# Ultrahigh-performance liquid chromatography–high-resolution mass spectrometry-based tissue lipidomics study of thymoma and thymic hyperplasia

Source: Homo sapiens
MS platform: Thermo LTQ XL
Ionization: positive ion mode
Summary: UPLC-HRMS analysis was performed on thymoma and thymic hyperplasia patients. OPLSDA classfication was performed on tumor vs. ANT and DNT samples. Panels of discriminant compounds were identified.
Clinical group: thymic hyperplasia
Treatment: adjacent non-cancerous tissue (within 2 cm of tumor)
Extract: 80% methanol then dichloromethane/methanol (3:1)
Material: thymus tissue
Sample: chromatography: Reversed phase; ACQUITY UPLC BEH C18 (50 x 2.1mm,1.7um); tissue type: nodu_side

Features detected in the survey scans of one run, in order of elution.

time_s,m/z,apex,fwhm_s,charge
75,938.569,2.2e4,5,1
75,623.527,2.1e4,10,-
75,1008.735,1.9e4,5,1
75,674.435,1.9e4,7,1
75,409.340,1.6e4,6,-
75,415.209,1.5e4,12,-
75,102.054,1.3e4,6,-
75,564.590,1.3e4,6,-
76,128.070,1.2e5,5,-
76,196.836,3.2e4,6,-
76,310.309,3.1e4,6,-
76,425.134,2.5e4,12,1
76,524.347,2.1e4,7,-
76,140.889,2.1e4,7,-
76,198.714,1.9e4,11,-
76,371.325,1.6e4,6,-
76,665.574,1.5e4,11,1
76,429.156,1.2e4,10,-
77,105.042,8.1e4,11,-
77,147.112,7.3e4,9,-
77,147.076,5.3e4,10,-
77,397.341,4.5e4,7,1
77,1005.682,2.9e4,6,1
77,391.305,2.6e4,5,-
77,273.493,2.1e4,11,-
77,198.711,1.8e4,7,-
77,385.340,1.4e4,6,-
78,175.118,1.0e5,9,-
78,282.285,7.1e4,10,1
78,964.710,2.7e4,5,1
78,602.507,1.7e4,7,-
78,417.320,1.6e4,6,-
78,282.303,1.5e4,9,-
78,245.233,1.3e4,15,-
78,282.299,1.3e4,8,-
78,506.355,1.3e4,12,1
78,299.313,1.2e4,9,-
79,134.044,5.0e4,38,-
79,917.781,3.1e4,7,1
79,941.612,2.0e4,6,1
